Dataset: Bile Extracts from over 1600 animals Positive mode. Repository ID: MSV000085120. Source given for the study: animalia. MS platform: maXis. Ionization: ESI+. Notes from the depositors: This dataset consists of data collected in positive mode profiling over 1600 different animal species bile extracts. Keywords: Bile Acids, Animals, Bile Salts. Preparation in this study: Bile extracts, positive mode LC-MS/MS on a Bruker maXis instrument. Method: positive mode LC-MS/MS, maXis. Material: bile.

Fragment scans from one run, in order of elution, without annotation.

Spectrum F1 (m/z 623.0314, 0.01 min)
[540.007] 1000, [623.032] 885, [477.988] 401, [558.016] 352, [475.994] 241, [393.971] 231, [455.988] 186, [413.977] 168, [415.971] 141, [541.009] 134,
[331.953] 127, [351.960] 85, [457.983] 78, [289.943] 76, [333.949] 55, [291.938] 47, [353.951] 47, [290.930] 47, [478.987] 44, [329.957] 42,
[373.964] 41, [287.947] 41

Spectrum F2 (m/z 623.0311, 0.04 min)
[540.006] 1000, [623.032] 904, [477.990] 402, [558.017] 310, [475.994] 266, [393.968] 240, [455.988] 195, [413.976] 163, [415.972] 157, [541.006] 137,
[331.954] 131, [351.960] 93, [289.942] 79, [457.986] 66, [287.948] 60, [478.990] 59, [353.954] 53, [559.017] 48, [311.948] 47, [269.936] 47,
[395.966] 46, [352.945] 45

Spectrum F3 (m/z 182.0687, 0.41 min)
[148.041] 1000, [167.044] 375, [182.065] 368, [166.049] 258, [165.042] 91, [140.049] 89, [95.050] 74, [120.055] 63, [168.042] 58, [98.975] 56,
[138.057] 52, [171.015] 52, [167.007] 51, [173.013] 47, [150.038] 42, [113.964] 42, [119.043] 42, [149.033] 42, [150.058] 38, [125.002] 37,
[134.975] 37, [137.015] 37

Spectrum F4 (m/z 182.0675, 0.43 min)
[148.038] 1000, [167.044] 648, [182.067] 514, [166.050] 411, [140.046] 158, [165.037] 102, [131.975] 62, [137.049] 62, [112.049] 61, [138.049] 60,
[143.035] 59, [152.057] 54, [120.043] 52, [97.963] 43, [166.995] 38, [150.033] 37, [164.054] 36, [149.041] 34, [126.078] 34, [139.058] 33,
[168.043] 33, [108.046] 32

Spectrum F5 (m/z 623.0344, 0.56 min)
[540.007] 1000, [623.031] 804, [477.988] 374, [558.016] 267, [393.970] 264, [475.995] 233, [455.987] 195, [415.972] 136, [413.976] 129, [331.953] 119,
[541.012] 105, [351.959] 72, [457.983] 70, [289.944] 62, [559.018] 60, [353.955] 60, [478.985] 57, [395.965] 52, [291.939] 50, [333.949] 48,
[269.938] 44, [287.942] 40

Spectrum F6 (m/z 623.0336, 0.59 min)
[540.006] 1000, [623.033] 829, [477.988] 398, [558.015] 358, [475.993] 245, [455.988] 233, [393.971] 227, [413.977] 191, [415.971] 163, [331.955] 125,
[351.959] 121, [541.009] 97, [289.941] 67, [457.982] 61, [287.947] 53, [478.987] 53, [559.027] 52, [391.972] 52, [395.966] 51, [291.940] 51,
[353.954] 47, [329.959] 45

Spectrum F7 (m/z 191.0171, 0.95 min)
[169.034] 1000, [151.025] 137, [133.013] 106, [169.001] 76, [170.038] 75, [168.982] 64, [132.989] 38, [171.007] 37, [150.092] 35, [103.050] 34,
[149.055] 33, [170.001] 30, [187.039] 29, [170.072] 26, [175.047] 26, [175.085] 25, [117.909] 24

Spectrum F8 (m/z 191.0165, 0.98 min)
[169.036] 1000, [151.021] 167, [170.039] 119, [135.042] 86, [133.007] 83, [105.964] 74, [168.974] 73, [157.037] 72, [98.092] 63, [171.046] 60,
[130.061] 59, [116.964] 56, [122.065] 56, [150.932] 51

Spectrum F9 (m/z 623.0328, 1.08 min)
[540.007] 1000, [623.032] 892, [477.989] 366, [558.017] 341, [475.994] 224, [393.968] 198, [455.987] 189, [413.977] 181, [331.954] 131, [415.971] 128,
[541.012] 126, [351.959] 107, [289.944] 63, [457.984] 61, [269.935] 51, [287.947] 50, [353.951] 49, [559.020] 47, [373.964] 43, [478.992] 43,
[291.936] 42, [395.967] 42

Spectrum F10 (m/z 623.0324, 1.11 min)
[540.005] 1000, [623.032] 920, [477.990] 426, [558.016] 336, [475.994] 278, [393.971] 225, [455.986] 194, [415.973] 172, [541.006] 135, [413.975] 128,
[331.954] 124, [351.958] 92, [457.981] 79, [289.942] 74, [395.968] 53, [478.987] 52, [329.957] 52, [291.934] 50, [559.024] 48, [416.958] 48,
[353.954] 47, [269.938] 46

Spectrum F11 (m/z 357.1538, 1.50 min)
[189.101] 1000, [106.027] 173, [190.110] 109, [124.038] 48, [193.084] 45, [189.046] 42, [311.157] 42, [333.233] 42, [210.959] 41, [331.219] 39,
[107.030] 38, [321.110] 38, [198.135] 37, [302.960] 37, [159.052] 37, [179.125] 36

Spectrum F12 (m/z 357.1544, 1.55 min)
[189.104] 1000, [106.030] 636, [106.001] 108, [190.089] 86, [124.037] 77, [107.033] 58, [331.202] 57, [233.064] 53, [189.056] 52, [311.144] 49,
[250.121] 45, [203.040] 42

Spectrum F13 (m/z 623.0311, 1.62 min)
[540.007] 1000, [623.032] 855, [477.989] 410, [558.014] 343, [393.969] 249, [475.995] 244, [455.987] 185, [413.977] 160, [415.972] 153, [541.010] 120,
[331.955] 117, [351.958] 95, [289.942] 72, [457.986] 66, [353.958] 56, [478.989] 56, [287.947] 53, [290.930] 48, [291.939] 48, [329.957] 46,
[373.962] 45, [333.949] 44

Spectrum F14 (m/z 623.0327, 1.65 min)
[540.006] 1000, [623.032] 918, [477.989] 374, [558.016] 351, [475.995] 242, [393.971] 221, [455.986] 216, [413.978] 177, [415.972] 168, [331.954] 135,
[541.012] 130, [351.958] 86, [289.941] 80, [291.938] 54, [395.967] 53, [353.956] 52, [287.947] 51, [290.929] 50, [457.981] 48, [311.947] 46,
[125.992] 45, [478.989] 45

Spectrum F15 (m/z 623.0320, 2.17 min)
[540.006] 1000, [623.032] 908, [477.989] 383, [558.017] 343, [393.970] 238, [475.992] 222, [455.987] 218, [413.978] 154, [415.970] 148, [331.953] 120,
[541.012] 106, [351.958] 97, [457.985] 96, [289.942] 70, [291.941] 54, [269.937] 51, [395.965] 51, [353.955] 51, [373.958] 51, [478.987] 47,
[287.946] 43, [329.959] 43

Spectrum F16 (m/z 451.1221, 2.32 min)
[451.120] 1000, [331.171] 258, [371.153] 56, [142.938] 54, [332.180] 45, [239.092] 21, [347.160] 20, [265.099] 19, [287.150] 15, [283.118] 15,
[372.191] 14, [155.059] 14, [243.069] 11, [372.111] 10, [327.121] 9, [447.940] 9, [283.181] 9, [195.059] 9, [171.038] 9, [284.085] 8,
[261.108] 8, [309.139] 8

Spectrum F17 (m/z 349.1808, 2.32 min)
[349.177] 1000, [304.114] 107, [305.130] 104, [203.088] 68, [175.088] 65, [136.039] 60, [216.114] 50, [220.963] 50, [217.099] 49, [315.827] 48,
[157.054] 45, [248.947] 45, [103.042] 42, [156.173] 42, [228.087] 42

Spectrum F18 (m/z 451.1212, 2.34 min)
[451.120] 1000, [331.171] 303, [371.163] 70, [332.174] 47, [142.935] 29, [195.060] 28, [283.107] 17, [347.173] 11, [265.100] 11, [243.125] 11,
[239.080] 10, [287.141] 10, [142.895] 9, [171.065] 9, [372.173] 8, [221.070] 7, [407.090] 6, [193.044] 6, [155.052] 6

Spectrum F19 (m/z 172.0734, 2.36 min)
[147.054] 1000, [106.028] 958, [123.054] 913, [135.091] 397, [108.044] 357, [149.071] 338, [134.047] 316, [135.056] 269, [106.064] 242, [111.032] 241,
[136.064] 222, [133.075] 183, [107.068] 146, [163.084] 142, [133.040] 138, [134.082] 138, [107.034] 121, [168.054] 111, [124.037] 108, [124.058] 104,
[161.072] 104, [148.054] 100

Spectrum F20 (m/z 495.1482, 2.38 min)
[495.146] 1000, [375.196] 260, [376.202] 59, [255.068] 32, [415.199] 29, [415.150] 21, [160.947] 20, [327.143] 20, [142.941] 20, [255.049] 20,
[265.087] 19, [175.083] 19, [239.083] 19, [331.173] 17, [301.076] 15, [391.190] 14, [255.006] 14, [303.045] 13, [376.123] 13, [377.215] 13,
[287.145] 13, [415.259] 13

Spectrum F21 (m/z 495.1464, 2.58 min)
[495.147] 1000, [375.196] 222, [376.194] 44, [255.065] 38, [415.190] 24, [142.934] 22, [239.089] 18, [195.053] 15, [327.137] 12, [265.099] 11,
[243.124] 11, [309.118] 10, [171.051] 8, [256.078] 8, [416.189] 8, [331.180] 8, [133.087] 7, [335.022] 7, [287.138] 7, [174.081] 6,
[255.003] 6, [177.041] 6

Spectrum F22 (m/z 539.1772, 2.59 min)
[539.172] 1000, [419.225] 143, [420.213] 42, [439.238] 39, [363.161] 34, [437.234] 29, [243.117] 24, [142.931] 21, [459.219] 19, [438.208] 18,
[239.090] 17, [378.941] 17, [299.028] 14, [451.112] 14, [195.057] 13, [177.033] 12, [377.141] 12, [251.138] 12, [440.231] 12, [184.956] 11,
[211.094] 11, [287.112] 11

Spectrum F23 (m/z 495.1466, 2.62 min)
[495.148] 1000, [375.198] 223, [376.203] 36, [415.189] 24, [239.087] 18, [327.141] 13, [255.064] 12, [195.063] 9, [265.094] 8, [335.013] 7,
[243.121] 7, [376.137] 7, [377.202] 7, [142.935] 7, [287.142] 6, [331.174] 6, [416.189] 5

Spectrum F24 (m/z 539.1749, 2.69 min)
[539.173] 1000, [419.222] 160, [420.227] 27, [377.147] 18, [439.239] 17, [437.236] 16, [438.235] 12, [243.089] 10, [459.217] 10, [239.069] 9,
[239.086] 9, [283.119] 7, [277.042] 7, [309.134] 7, [299.025] 7, [375.188] 6, [421.236] 6, [142.935] 6, [265.112] 6, [371.165] 6,
[378.150] 6, [283.092] 6

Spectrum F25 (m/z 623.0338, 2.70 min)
[540.005] 1000, [623.032] 866, [477.990] 369, [558.016] 314, [393.969] 255, [475.993] 234, [455.985] 182, [415.970] 150, [413.978] 148, [331.951] 146,
[541.009] 124, [351.961] 86, [289.940] 67, [457.984] 61, [290.926] 51, [353.953] 46, [287.948] 46, [395.969] 44, [333.949] 43, [494.004] 42,
[373.964] 40, [291.940] 39

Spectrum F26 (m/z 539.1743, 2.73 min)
[539.174] 1000, [419.224] 173, [377.151] 31, [420.240] 23, [437.238] 19, [459.208] 19, [439.245] 17, [438.227] 11, [142.939] 10, [437.179] 8,
[243.083] 7, [212.029] 7, [152.058] 7, [283.108] 6, [299.036] 6, [210.042] 6, [285.078] 6, [460.226] 5, [421.226] 5, [378.146] 5,
[147.080] 5, [149.029] 5

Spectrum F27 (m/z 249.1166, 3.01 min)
[249.117] 1000, [227.104] 646, [205.091] 346, [207.054] 310, [183.078] 240, [161.064] 229, [233.069] 190, [181.039] 135, [189.043] 99, [163.027] 99,
[174.072] 81, [225.065] 72, [196.084] 70, [139.051] 63, [145.016] 39, [218.098] 34, [228.105] 34, [137.012] 23, [208.054] 22, [152.058] 22,
[229.100] 18, [148.057] 17

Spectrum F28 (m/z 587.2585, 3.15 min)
[541.252] 1000, [277.094] 352, [251.079] 312, [542.254] 276, [497.227] 225, [321.124] 176, [365.144] 110, [233.072] 98, [543.261] 81, [303.109] 81,
[347.137] 76, [207.051] 74, [453.197] 74, [409.175] 53, [278.101] 49, [295.105] 44, [498.218] 43, [391.163] 41, [189.036] 37, [435.189] 36,
[541.113] 34, [181.037] 33

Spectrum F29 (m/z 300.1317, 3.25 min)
[146.042] 1000, [251.082] 971, [207.053] 958, [203.075] 884, [205.087] 853, [159.049] 833, [168.056] 832, [227.105] 819, [277.097] 756, [181.061] 740,
[183.076] 717, [196.087] 703, [249.116] 689, [161.065] 665, [221.070] 546, [271.130] 539, [195.054] 471, [174.075] 453, [189.043] 422, [218.100] 363,
[225.079] 312, [139.049] 308

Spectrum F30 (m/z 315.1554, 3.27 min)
[315.155] 1000, [293.143] 244, [251.079] 114, [277.095] 113, [207.054] 69, [196.085] 66, [271.131] 61, [218.098] 57, [240.110] 51, [233.070] 43,
[174.072] 42, [161.064] 38, [249.116] 38, [183.077] 34, [205.091] 33, [227.104] 28, [262.123] 25, [303.111] 18, [189.044] 17, [181.039] 17,
[294.138] 16, [163.027] 13

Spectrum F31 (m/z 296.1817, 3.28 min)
[133.085] 1000, [177.113] 247, [239.149] 112, [134.089] 102, [151.095] 70, [271.059] 68, [115.081] 60, [221.132] 55, [190.955] 53, [175.099] 51,
[283.172] 47, [277.087] 42, [189.045] 40, [240.141] 40, [195.122] 39, [102.076] 36, [159.105] 35, [251.081] 34, [277.047] 33, [161.057] 32,
[181.060] 28, [124.081] 28

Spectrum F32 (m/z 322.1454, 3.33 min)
[242.098] 1000, [241.096] 664, [284.112] 539, [257.103] 479, [256.120] 308, [227.077] 259, [230.102] 143, [243.106] 142, [251.076] 138, [285.104] 138,
[226.071] 125, [181.063] 123, [228.117] 117, [283.111] 115, [207.052] 111, [168.053] 110, [303.100] 104, [255.107] 85, [277.091] 85, [256.049] 83,
[214.109] 83, [229.100] 81

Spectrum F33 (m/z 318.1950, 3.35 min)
[133.085] 1000, [241.097] 870, [283.104] 421, [256.096] 373, [177.110] 360, [226.077] 246, [255.112] 225, [239.147] 164, [284.090] 134, [284.114] 125,
[242.100] 115, [240.084] 115, [102.067] 104, [213.096] 99, [301.120] 88, [257.098] 87, [146.092] 76, [221.135] 75, [229.101] 63, [212.096] 60,
[283.170] 56, [134.090] 55

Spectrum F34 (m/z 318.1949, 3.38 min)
[241.096] 1000, [283.109] 866, [133.089] 842, [240.076] 374, [193.066] 363, [177.117] 315, [134.092] 287, [256.097] 287, [255.096] 284, [287.131] 238,
[301.122] 238, [207.043] 229, [213.105] 225, [284.111] 210, [226.070] 192, [242.093] 189, [257.102] 182, [251.082] 177, [271.103] 174, [194.066] 173,
[209.104] 171, [239.147] 164

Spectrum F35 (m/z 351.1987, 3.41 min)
[133.085] 1000, [193.065] 892, [177.110] 557, [219.080] 370, [263.105] 303, [307.133] 165, [149.038] 156, [221.138] 129, [175.053] 119, [123.022] 106,
[239.147] 68, [283.173] 62, [349.178] 60, [134.088] 55, [178.111] 54, [144.078] 50, [137.038] 50, [331.168] 48, [167.049] 47, [220.086] 46,
[131.074] 46, [147.023] 46

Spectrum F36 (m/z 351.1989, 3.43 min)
[133.086] 1000, [177.113] 568, [193.065] 458, [349.184] 200, [219.079] 155, [255.066] 131, [307.135] 129, [149.040] 115, [175.053] 112, [131.032] 107,
[283.164] 105, [217.100] 88, [263.101] 85, [303.140] 81, [274.105] 70, [147.025] 67, [123.025] 63, [251.088] 56, [203.075] 56, [287.138] 56,
[194.060] 55, [131.075] 54

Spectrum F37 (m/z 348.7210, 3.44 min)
[133.081] 1000, [103.036] 998, [177.107] 991, [102.068] 450, [238.123] 350, [234.115] 310, [131.070] 302, [255.065] 282, [256.090] 259, [178.093] 242,
[283.169] 240, [255.121] 227, [229.109] 219, [240.090] 214, [271.053] 212, [283.112] 210, [205.119] 204, [221.134] 202, [161.076] 198, [305.147] 195,
[216.105] 185, [284.075] 185

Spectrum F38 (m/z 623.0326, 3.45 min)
[540.006] 1000, [623.033] 963, [477.988] 435, [558.018] 338, [393.970] 243, [475.996] 232, [455.988] 180, [415.972] 153, [413.976] 146, [541.010] 129,
[331.953] 117, [351.962] 85, [289.944] 71, [457.983] 62, [478.985] 59, [395.969] 52, [269.941] 49, [353.952] 45, [559.024] 42, [311.946] 41,
[287.945] 40, [125.991] 40

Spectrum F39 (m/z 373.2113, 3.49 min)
[133.085] 1000, [177.112] 943, [178.113] 202, [283.174] 136, [134.090] 125, [329.032] 125, [193.070] 123, [221.113] 123, [177.070] 109, [133.063] 104,
[235.113] 102, [131.066] 101, [221.132] 99, [252.135] 97, [347.169] 91, [251.135] 87, [188.102] 83, [134.066] 83, [263.100] 83, [303.146] 79,
[234.128] 76, [331.163] 74

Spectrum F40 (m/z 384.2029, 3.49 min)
[384.202] 1000, [355.126] 305, [382.191] 287, [133.084] 274, [177.113] 204, [307.053] 185, [251.070] 155, [381.718] 139, [135.039] 135, [283.170] 123,
[189.045] 110, [365.146] 108, [233.049] 106, [381.196] 96, [311.136] 93, [286.986] 92, [134.092] 91, [207.057] 88, [321.134] 88, [366.140] 88,
[221.134] 84, [131.069] 77

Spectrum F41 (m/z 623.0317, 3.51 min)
[540.007] 1000, [623.032] 946, [477.989] 402, [558.018] 316, [393.971] 218, [475.993] 205, [455.986] 185, [413.975] 134, [415.974] 134, [541.008] 114,
[331.956] 113, [351.959] 76, [289.943] 68, [457.984] 61, [291.939] 53, [125.992] 44, [287.946] 43, [290.931] 43, [353.955] 42, [329.955] 42,
[373.966] 42, [269.933] 41

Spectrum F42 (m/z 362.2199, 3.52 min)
[285.076] 1000, [283.105] 385, [241.096] 281, [273.123] 219, [255.110] 189, [287.136] 158, [301.119] 92, [229.093] 88, [315.131] 85, [333.140] 80,
[286.088] 58, [133.089] 53, [284.104] 51, [256.105] 50, [283.065] 46, [286.064] 46, [213.097] 45, [240.091] 45, [256.055] 43, [123.082] 42,
[228.088] 41, [154.084] 38

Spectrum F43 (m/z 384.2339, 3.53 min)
[133.084] 1000, [177.111] 323, [102.066] 140, [239.151] 134, [221.133] 98, [307.058] 90, [131.070] 77, [134.090] 75, [195.120] 51, [132.048] 49,
[115.077] 41, [151.092] 36, [159.100] 34, [179.126] 33, [105.058] 32, [175.094] 31, [124.080] 31, [239.118] 31, [141.099] 30, [189.050] 30,
[125.074] 30, [283.172] 30

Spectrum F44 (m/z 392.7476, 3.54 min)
[133.085] 1000, [177.114] 485, [180.063] 256, [103.040] 233, [152.064] 191, [315.072] 176, [134.088] 169, [301.125] 149, [212.096] 146, [283.177] 127,
[216.050] 110, [261.133] 106, [240.112] 101, [295.109] 97, [361.137] 95, [235.109] 89, [273.124] 88, [347.177] 86, [302.121] 83, [239.144] 81,
[391.208] 80, [331.114] 79

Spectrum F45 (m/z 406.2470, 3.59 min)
[133.085] 1000, [289.117] 278, [177.109] 274, [217.123] 161, [102.068] 145, [199.147] 136, [134.085] 122, [231.100] 107, [246.095] 105, [233.142] 104,
[363.155] 104, [273.123] 103, [245.073] 102, [178.120] 98, [332.095] 98, [315.094] 96, [103.039] 91, [348.096] 91, [343.112] 87, [213.127] 85,
[261.130] 85, [332.122] 85

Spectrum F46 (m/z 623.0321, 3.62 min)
[540.006] 1000, [623.031] 955, [477.989] 395, [558.018] 323, [475.993] 251, [393.969] 217, [455.988] 186, [415.974] 153, [413.976] 144, [331.953] 106,
[541.012] 101, [351.961] 85, [457.985] 81, [289.942] 71, [287.945] 57, [353.958] 56, [478.989] 51, [290.928] 49, [125.992] 48, [291.940] 45,
[373.963] 45, [395.965] 42

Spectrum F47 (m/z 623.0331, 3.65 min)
[540.007] 1000, [623.032] 938, [477.989] 401, [558.017] 400, [475.995] 251, [393.970] 248, [455.989] 202, [413.976] 161, [415.972] 151, [541.009] 124,
[331.953] 98, [351.960] 84, [289.943] 69, [457.976] 56, [291.940] 47, [478.982] 45, [373.965] 45, [353.957] 44, [333.949] 43, [290.927] 42,
[248.981] 41, [287.947] 40

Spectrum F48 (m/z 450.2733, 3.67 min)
[133.086] 1000, [177.113] 352, [239.157] 243, [283.106] 228, [301.103] 209, [102.070] 165, [131.074] 126, [134.089] 121, [219.114] 117, [221.144] 109,
[255.116] 107, [407.190] 102, [175.114] 99, [343.125] 95, [195.112] 90, [265.160] 87, [165.053] 78, [98.056] 76, [241.096] 75, [268.197] 75,
[271.061] 73, [177.023] 71

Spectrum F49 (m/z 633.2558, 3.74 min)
[255.112] 1000, [301.117] 772, [283.109] 155, [256.118] 154, [302.107] 98, [284.111] 52, [241.097] 47, [487.165] 44, [257.130] 39, [303.125] 30,
[227.119] 28, [227.082] 27, [126.020] 26, [471.176] 25, [572.275] 22, [554.258] 20

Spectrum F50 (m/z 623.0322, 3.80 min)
[540.006] 1000, [623.031] 959, [477.989] 386, [558.017] 339, [475.994] 241, [393.970] 237, [455.987] 194, [413.975] 170, [415.972] 168, [331.953] 125,
[351.960] 110, [541.006] 94, [289.946] 76, [457.983] 68, [353.954] 56, [478.987] 53, [395.968] 48, [559.020] 45, [269.936] 44, [291.936] 43,
[287.948] 40, [373.964] 39

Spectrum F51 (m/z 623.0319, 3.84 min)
[623.032] 1000, [540.006] 953, [477.989] 349, [558.017] 324, [393.970] 210, [475.993] 207, [455.986] 173, [413.977] 142, [415.972] 121, [541.006] 109,
[331.952] 109, [351.956] 71, [289.943] 68, [457.981] 62, [353.958] 53, [478.981] 50, [287.948] 49, [269.934] 43, [329.955] 41, [559.018] 40,
[290.927] 40, [333.947] 39

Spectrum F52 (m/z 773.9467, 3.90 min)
[462.266] 1000, [480.276] 428, [463.269] 294, [498.287] 294, [337.251] 143, [481.280] 128, [516.297] 112, [464.268] 87, [499.291] 86, [338.254] 41,
[482.278] 40, [517.302] 32, [319.240] 29, [500.288] 25

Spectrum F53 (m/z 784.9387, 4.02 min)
[538.281] 1000, [462.265] 867, [480.275] 419, [539.284] 283, [463.267] 272, [520.269] 237, [498.285] 197, [337.252] 165, [540.274] 101, [481.281] 96,
[464.269] 95, [516.294] 89, [502.255] 86, [413.263] 79, [499.294] 69, [521.271] 62, [395.256] 56, [338.257] 53, [484.244] 44, [517.303] 38,
[482.277] 36, [319.238] 34

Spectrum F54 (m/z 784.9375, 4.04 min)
[462.267] 1000, [538.279] 975, [480.277] 421, [463.267] 302, [539.279] 293, [520.270] 215, [498.286] 212, [337.249] 159, [516.300] 148, [481.282] 125,
[540.281] 102, [413.264] 99, [502.255] 89, [464.268] 78, [499.291] 73, [521.276] 61, [395.257] 50, [482.274] 36, [338.258] 35, [148.003] 34,
[126.021] 32, [484.255] 32

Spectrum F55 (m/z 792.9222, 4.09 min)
[462.265] 1000, [480.275] 371, [463.270] 301, [337.250] 221, [498.283] 169, [481.280] 140, [500.215] 137, [464.265] 100, [538.281] 94, [516.299] 77,
[554.243] 72, [518.223] 61, [338.256] 50, [482.285] 48, [319.247] 47, [499.289] 45, [208.065] 39, [126.018] 39, [501.215] 35, [517.294] 30,
[520.275] 29, [555.254] 27

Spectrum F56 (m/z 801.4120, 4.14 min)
[462.265] 1000, [480.277] 390, [463.266] 337, [516.185] 248, [337.250] 237, [534.199] 177, [481.274] 144, [498.289] 141, [464.261] 105, [535.195] 97,
[570.217] 95, [499.290] 67, [338.252] 61, [517.179] 54, [552.202] 52, [482.270] 42, [126.022] 40, [516.289] 40, [517.283] 36, [319.236] 34,
[208.066] 33, [516.111] 33

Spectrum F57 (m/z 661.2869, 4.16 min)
[255.112] 1000, [283.107] 498, [315.132] 495, [256.115] 165, [241.097] 98, [316.136] 93, [284.110] 83, [227.117] 33

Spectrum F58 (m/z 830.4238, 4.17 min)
[315.132] 1000, [255.113] 610, [283.107] 207, [316.135] 171, [256.116] 94, [284.111] 38, [462.269] 38, [317.135] 22

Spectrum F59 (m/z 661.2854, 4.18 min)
[255.112] 1000, [283.107] 502, [315.132] 451, [256.114] 174, [241.097] 122, [316.136] 88, [284.110] 78, [257.123] 51, [464.291] 39, [227.117] 30,
[242.100] 22, [268.084] 21

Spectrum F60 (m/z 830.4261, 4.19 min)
[315.131] 1000, [255.113] 613, [316.135] 170, [283.102] 150, [256.117] 131, [317.153] 95, [462.272] 84, [255.057] 53, [257.132] 48, [284.112] 31,
[285.112] 21, [516.188] 21

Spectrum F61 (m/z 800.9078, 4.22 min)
[462.266] 1000, [480.278] 671, [463.270] 331, [516.185] 237, [337.249] 208, [498.284] 176, [534.197] 157, [570.219] 146, [481.274] 112, [552.196] 76,
[464.256] 70, [516.300] 69, [535.186] 65, [499.301] 60, [338.259] 56, [462.186] 53, [518.195] 52, [517.189] 51, [319.248] 44, [553.209] 44,
[227.145] 43, [126.019] 40

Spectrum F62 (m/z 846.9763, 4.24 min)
[462.267] 1000, [480.277] 796, [464.279] 441, [498.288] 378, [463.268] 281, [516.297] 272, [481.280] 231, [482.289] 160, [337.251] 157, [465.284] 126,
[499.288] 108, [517.301] 92, [500.298] 74, [483.287] 58, [338.254] 45, [208.062] 34, [319.235] 32, [466.277] 31, [518.301] 24, [501.301] 22,
[808.004] 22

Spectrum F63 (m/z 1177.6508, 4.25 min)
[462.266] 1000, [480.276] 818, [464.279] 576, [516.297] 550, [498.288] 521, [463.270] 301, [482.288] 247, [481.281] 232, [499.290] 162, [517.303] 151,
[465.284] 150, [500.297] 111, [337.250] 106, [483.292] 63, [1015.601] 57, [518.300] 44, [466.279] 43, [1016.604] 36, [501.305] 28, [338.254] 21
